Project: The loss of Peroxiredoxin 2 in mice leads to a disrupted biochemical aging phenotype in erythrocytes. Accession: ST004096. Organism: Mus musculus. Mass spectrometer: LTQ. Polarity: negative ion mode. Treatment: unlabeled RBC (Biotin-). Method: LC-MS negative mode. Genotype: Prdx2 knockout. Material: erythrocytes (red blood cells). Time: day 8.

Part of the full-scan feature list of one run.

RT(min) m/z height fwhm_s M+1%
0.68 654.7 3.9e4 4 -
0.68 610.3 3.8e4 2 -
0.68 615.7 3.2e4 3 56
0.68 524.5 3.2e4 2 -
0.68 519.7 3.1e4 2 -
0.68 176.9 3.0e4 2 -
0.68 605.9 3.0e4 3 -
0.68 587.7 3.0e4 3 -
0.68 137.1 2.8e4 2 -
0.68 554.6 2.8e4 2 -
0.68 514.5 2.7e4 5 -
0.68 566.5 2.7e4 5 -
0.68 493.6 2.7e4 4 -
0.68 612.4 2.6e4 2 -
0.68 240.8 2.6e4 2 -
0.68 204.9 2.6e4 2 -
0.68 543.8 2.6e4 3 -
0.68 563.7 2.5e4 2 -
0.68 414.7 2.5e4 3 -
0.68 498.7 2.4e4 2 -
0.68 624.3 2.4e4 5 -
0.68 586.5 2.3e4 5 -
0.68 422.7 2.3e4 2 -
0.68 505.5 2.3e4 2 -
0.68 709.5 2.3e4 2 58
0.68 506.5 2.2e4 3 -
0.68 520.5 2.2e4 2 -
0.68 594.2 2.2e4 2 -
0.68 569.6 2.1e4 5 -
0.68 419.9 2.1e4 3 -
0.68 608.6 2.0e4 5 -
0.68 482.7 2.0e4 4 -
0.68 593.3 1.9e4 2 -
0.68 627.5 1.9e4 2 -
0.68 461.6 1.9e4 2 -
0.68 416.6 1.9e4 2 -
0.68 428.6 1.8e4 3 -
0.68 694.0 1.8e4 5 -
0.68 298.8 1.8e4 4 -
0.68 317.8 1.8e4 2 -
0.68 798.7 1.7e4 2 -
0.68 221.0 1.6e4 4 -
0.68 481.7 1.6e4 4 -
0.68 692.9 1.6e4 3 -
0.68 305.2 2.1e5 2 -
0.68 228.8 1.7e5 5 -
0.68 125.1 1.2e5 3 -
0.68 350.7 8.1e4 2 -
0.68 366.6 8.0e4 2 -
0.68 266.8 7.4e4 2 -
0.68 250.8 6.6e4 2 -
0.68 472.7 6.3e4 2 27
0.68 334.7 5.5e4 2 -
0.68 466.4 4.7e4 3 -
0.68 127.1 4.4e4 3 -
0.68 534.5 4.1e4 2 -
0.68 655.2 3.8e4 3 -
0.68 434.4 3.8e4 3 -
0.68 540.5 3.5e4 5 53
0.68 456.0 3.5e4 3 -
0.68 671.0 3.3e4 2 -
0.68 548.7 3.3e4 4 -
0.68 635.4 3.3e4 2 -
0.68 504.5 3.2e4 2 -
0.68 440.7 3.1e4 2 -
0.68 490.6 3.0e4 3 -
0.68 640.4 3.0e4 2 -
0.68 676.9 3.0e4 5 -
0.68 672.2 2.9e4 3 63
0.68 656.4 2.7e4 4 -
0.68 423.6 2.7e4 2 -
0.68 495.7 2.7e4 2 -
0.68 444.4 2.7e4 2 -
0.68 507.9 2.7e4 5 -
0.68 458.6 2.7e4 3 -
0.68 282.7 2.7e4 5 -
0.68 526.5 2.6e4 4 -
0.68 542.6 2.6e4 3 -
0.68 432.9 2.5e4 5 -
0.68 446.6 2.5e4 1 -
0.68 648.1 2.5e4 3 -
0.68 452.7 2.5e4 3 -
0.68 527.8 2.5e4 2 53
0.68 607.8 2.4e4 2 -
0.68 588.6 2.4e4 5 -
0.68 590.6 2.4e4 2 -
0.68 518.5 2.4e4 3 -
0.68 562.7 2.3e4 4 -
0.68 622.5 2.3e4 6 -
0.68 480.9 2.3e4 3 -
0.68 408.7 2.3e4 4 -
0.68 641.5 2.3e4 1 -
0.68 696.2 2.3e4 3 -
0.68 660.4 2.3e4 1 -
0.68 272.9 2.3e4 4 -
0.68 668.5 2.2e4 5 -
0.68 686.5 2.2e4 4 -
0.68 433.8 2.1e4 2 -
0.68 579.6 2.1e4 2 -
0.68 669.6 2.1e4 4 -
0.68 312.9 2.1e4 6 -
0.68 448.8 2.1e4 5 -
0.68 509.6 2.1e4 2 -
0.68 435.8 2.1e4 5 -
0.68 492.5 2.0e4 5 -
0.68 643.4 2.0e4 5 -
0.68 682.7 2.0e4 2 -
0.68 621.6 2.0e4 2 -
0.68 631.4 2.0e4 3 -
0.68 478.5 2.0e4 4 -
0.68 638.5 2.0e4 5 -
0.68 424.7 2.0e4 3 -
0.68 147.1 1.9e4 2 -
0.68 623.5 1.9e4 3 -
0.68 431.9 1.9e4 5 -
0.68 438.7 1.9e4 3 -
0.68 584.6 1.9e4 3 -
0.68 320.8 1.8e4 4 -
0.68 360.4 1.8e4 3 -
0.68 592.5 1.8e4 6 -
0.68 599.1 1.8e4 3 -
0.68 350.1 1.7e4 5 -
0.68 570.8 1.7e4 5 -
0.68 699.5 1.7e4 3 -
0.68 626.3 1.6e4 3 -
0.68 400.8 1.6e4 2 -
0.68 717.8 1.6e4 4 -
0.68 382.1 1.6e4 5 -
0.68 484.2 1.6e4 6 -
0.68 544.8 1.6e4 2 -
0.68 466.9 1.6e4 3 -
0.68 388.0 1.6e4 3 -
0.69 145.0 4.6e5 5 -
0.69 161.0 2.4e5 6 5
0.69 244.8 1.7e5 5 10
0.69 328.6 7.5e4 2 -
0.69 129.1 5.5e4 5 16
0.69 550.2 5.0e4 2 34
0.69 372.5 4.6e4 2 -
0.69 388.7 4.4e4 3 27
0.69 260.8 4.3e4 2 -
0.69 456.7 3.4e4 4 -
0.69 572.6 3.3e4 2 -
0.69 531.8 3.3e4 2 -
0.69 516.6 3.2e4 6 -
0.69 189.0 3.0e4 3 -
0.69 695.1 2.9e4 3 -
0.69 256.8 2.9e4 2 -
0.69 382.7 2.7e4 2 -
0.69 282.5 2.6e4 2 -
0.69 618.8 2.6e4 2 -
0.69 500.6 2.5e4 3 -
0.69 511.6 2.5e4 4 -
0.69 602.5 2.5e4 2 46
0.69 312.5 2.5e4 5 -
0.69 639.4 2.5e4 2 -
0.69 573.9 2.4e4 4 -
0.69 529.8 2.4e4 5 -
0.69 596.5 2.4e4 3 -
0.69 567.9 2.3e4 3 -
0.69 496.9 2.3e4 5 -
0.69 538.7 2.3e4 4 55
0.69 417.0 2.3e4 4 -
0.69 572.0 2.3e4 2 -
0.69 625.3 2.3e4 2 -
0.69 498.0 2.3e4 4 -
0.69 471.9 2.3e4 4 -
0.69 412.7 2.2e4 2 -
0.69 503.5 2.1e4 2 -
0.69 733.4 2.1e4 3 -
0.69 368.7 2.1e4 5 -
0.69 553.5 2.0e4 5 -
0.69 429.9 2.0e4 5 -
0.69 288.9 2.0e4 4 -
0.69 441.9 2.0e4 2 -
0.69 861.8 1.9e4 2 -
0.69 522.9 1.9e4 3 -
0.69 356.9 1.9e4 9 -
0.69 451.7 1.9e4 3 -
0.69 837.5 1.9e4 3 -
0.69 581.5 1.9e4 4 -
0.69 404.6 1.9e4 5 -
0.69 555.5 1.9e4 5 -
0.69 620.0 1.9e4 5 -
0.69 502.4 1.9e4 2 -
0.69 679.0 1.9e4 5 -
0.69 734.4 1.8e4 3 -
0.69 684.5 1.7e4 5 -
0.69 752.9 1.7e4 3 -
0.69 671.4 1.6e4 2 -
0.69 600.6 1.6e4 4 -
0.69 606.6 1.6e4 5 -
0.69 485.7 1.6e4 5 -
0.70 150.9 7.1e5 2 4
0.70 179.0 1.9e5 2 -
0.70 135.0 1.6e5 2 9
0.70 212.8 9.3e4 3 -
0.70 173.0 9.3e4 2 -
0.70 426.0 6.5e4 2 -
0.70 124.2 4.0e4 4 -
0.70 559.5 2.9e4 4 -
0.70 122.1 2.9e4 6 -
0.70 298.0 2.8e4 4 -
0.70 532.8 2.8e4 4 -
0.70 450.3 2.7e4 5 -
0.70 447.8 2.6e4 2 -
0.70 556.6 2.6e4 4 58
0.70 504.0 2.3e4 4 -
0.70 601.6 2.2e4 3 -
0.70 667.2 2.1e4 4 55
0.70 591.6 2.1e4 5 -
0.70 537.6 2.0e4 5 -
0.70 704.5 2.0e4 2 -
0.70 617.6 1.9e4 4 -
0.70 702.0 1.9e4 3 69
0.70 675.6 1.9e4 3 -
0.70 735.4 1.9e4 4 -
0.70 666.1 1.8e4 5 -
0.70 497.6 1.8e4 3 -
0.70 626.7 1.8e4 5 -
0.70 536.6 1.8e4 5 -
0.70 510.5 1.8e4 4 -
0.70 754.4 1.7e4 3 -
0.70 646.4 1.7e4 4 -
0.70 445.8 1.6e4 5 -
0.70 107.0 1.1e5 92 -
0.70 276.1 9.1e4 2 20
0.70 453.7 4.2e4 4 32
0.70 224.1 2.3e4 3 -
0.70 677.8 2.1e4 2 68
0.70 313.8 2.1e4 4 -
0.70 275.1 2.0e4 3 -
0.70 691.4 1.9e4 3 -
0.70 658.3 1.8e4 2 56
0.70 474.8 1.8e4 5 -
0.70 765.2 1.7e4 2 -
0.70 596.9 1.7e4 5 -
0.70 525.0 1.7e4 2 -
0.70 183.2 1.7e4 4 -
0.70 330.7 1.7e4 6 -
0.70 673.7 1.7e4 5 -
0.70 721.4 1.6e4 5 -
0.70 574.7 1.6e4 5 -
0.70 845.7 1.6e4 5 -
0.71 186.1 1.2e6 3 7
0.71 185.2 2.4e5 3 -
0.71 270.0 1.7e5 3 12
0.71 232.1 1.6e5 3 15
0.71 373.0 1.2e5 3 19
0.71 286.0 8.0e4 4 20
0.71 222.2 5.5e4 3 17
0.71 269.2 5.3e4 4 -
0.71 411.0 5.1e4 3 35
0.71 395.1 4.8e4 3 -
0.71 229.9 4.6e4 3 -
0.71 252.0 4.1e4 3 -
0.71 291.9 3.7e4 3 -
0.71 372.1 3.4e4 4 -
0.71 494.8 3.3e4 3 -
0.71 391.7 3.1e4 3 -
0.71 575.6 2.8e4 5 38
0.71 475.6 2.5e4 4 -
0.71 260.3 2.4e4 5 -
0.71 594.7 2.3e4 3 -
0.71 413.6 2.2e4 4 -
0.71 713.9 2.2e4 2 40
0.71 393.9 2.0e4 4 -
0.71 593.7 1.9e4 3 -
0.71 344.0 1.8e4 4 -
0.71 619.2 1.8e4 5 -
0.71 700.7 1.7e4 3 -
0.71 334.1 1.6e4 3 -
0.72 369.8 4.2e4 3 39
0.72 353.9 3.8e4 3 -
0.72 285.0 2.9e4 3 -
0.72 469.7 2.7e4 5 -
0.72 105.1 2.5e4 9 -
0.72 491.7 2.5e4 5 -
0.72 254.1 2.3e4 3 -
0.72 577.6 2.3e4 5 -
0.72 824.8 2.0e4 5 -
0.72 541.0 1.9e4 5 -
0.72 764.2 1.9e4 2 -
0.72 699.9 1.7e4 3 -
0.72 468.8 1.7e4 6 -
0.72 554.0 1.7e4 3 -
0.72 517.9 1.6e4 2 -
0.72 352.9 1.6e4 5 -
0.72 478.9 1.6e4 2 -
0.73 106.4 4.3e4 4 -
0.73 268.0 3.3e4 3 -
0.73 578.7 3.2e4 4 -
0.73 184.2 2.9e4 5 -
0.73 616.3 2.3e4 5 -
0.73 736.4 2.0e4 4 -
0.73 637.5 1.9e4 5 -
0.73 437.7 1.8e4 5 -
0.73 375.8 1.8e4 5 -
0.73 663.0 1.6e4 4 -
0.73 715.8 1.6e4 3 59
0.73 530.8 1.6e4 5 -
0.73 323.7 1.6e4 4 -
0.73 308.0 5.1e4 5 17
0.73 128.1 4.2e4 2 -
0.73 149.0 2.8e4 6 -
0.73 407.7 2.1e4 5 -
0.73 434.9 1.7e4 3 -
0.73 658.8 1.6e4 3 -
0.73 605.5 1.6e4 5 -
0.73 451.9 1.6e4 2 -
0.74 163.1 2.5e4 9 -
0.74 382.5 1.6e4 2 -
0.75 344.3 6.3e4 3 -
0.75 514.8 1.6e4 3 -
0.75 427.8 2.7e4 2 -
0.76 306.1 3.8e5 2 12
0.76 173.1 7.3e4 4 12
0.76 328.1 6.3e4 2 -
0.76 154.1 1.7e4 3 -
0.77 130.2 1.9e4 3 -
0.77 346.1 2.0e5 2 12
0.77 355.1 3.8e4 3 21
0.79 207.8 4.2e4 4 19
0.79 225.8 2.0e4 4 26
0.82 228.0 1.2e5 3 -
0.83 113.1 2.7e4 3 -
0.95 263.8 7.1e4 2 12
1.00 127.1 1.7e4 3 -
1.11 151.1 4.0e5 3 7
1.11 196.9 1.6e4 3 16
1.19 455.0 3.7e4 2 24
1.22 135.1 2.7e4 3 -
1.29 168.0 8.6e4 2 13
1.32 661.8 1.8e5 1 23
1.36 243.0 2.5e4 2 15
1.39 218.1 6.8e4 2 14
1.41 133.2 8.9e5 2 7
1.41 179.0 2.9e4 2 16
1.41 194.8 2.3e4 3 13
1.42 130.2 1.6e4 2 -
1.52 138.1 6.0e4 2 11
1.75 121.1 1.1e5 8 -
1.89 240.1 3.3e4 2 24
1.90 172.2 6.4e5 2 9
1.90 171.3 5.3e4 2 -
1.90 233.8 1.9e4 2 14
1.90 218.0 1.7e4 2 -
1.90 345.0 1.6e4 3 29
2.14 625.0 2.9e4 3 -
2.15 208.2 1.8e6 2 12
2.15 417.1 2.9e5 2 27
2.15 207.4 2.0e5 2 -
2.15 416.3 8.9e4 2 -
2.15 254.0 6.2e4 2 -
2.15 625.8 5.8e4 2 39
2.15 253.3 3.0e4 3 -
2.20 359.1 2.7e4 2 21
2.53 115.2 3.4e4 3 -
2.54 122.3 1.8e4 6 -
2.62 106.5 1.6e4 3 -
2.66 123.0 7.8e4 65 -
2.76 178.1 1.7e4 2 -
2.85 213.1 6.7e4 3 -
2.85 274.8 4.6e4 2 7
2.89 259.1 1.7e4 3 -
2.89 122.4 1.6e4 6 -
2.90 198.1 2.7e6 2 11
2.90 396.8 1.6e5 2 31
2.90 398.8 1.0e5 2 24
2.90 259.7 6.1e4 2 -
2.90 243.8 4.9e4 2 19
2.90 261.7 1.7e4 2 19
2.90 245.8 1.7e4 2 16
2.90 234.0 3.2e4 2 -
2.90 236.0 1.7e4 2 -
3.08 226.1 1.6e4 2 -
3.13 244.0 4.1e5 2 10
3.13 488.6 2.0e4 3 26
3.13 462.2 1.6e4 3 21
3.14 242.0 4.4e5 2 12
3.14 486.7 4.2e4 2 35
3.14 484.7 2.1e4 2 43
3.35 106.5 2.1e4 4 -
3.44 106.5 1.9e4 8 -
3.64 143.1 4.8e4 3 -
3.73 106.5 2.1e4 15 -
3.95 150.1 1.8e4 5 -
3.96 242.3 1.6e4 2 -
4.03 158.3 4.7e6 2 8
4.04 204.1 4.2e4 2 25
4.04 314.9 2.2e4 2 -
4.05 157.5 9.8e5 2 -
4.05 156.5 7.9e4 2 -
4.08 122.4 1.8e4 22 -
4.09 143.2 4.8e5 2 10
4.09 664.3 3.1e4 2 29
4.09 604.1 2.3e4 4 31
4.26 253.2 1.9e4 2 -
4.29 106.4 2.6e4 28 -
4.36 512.2 1.3e5 2 27
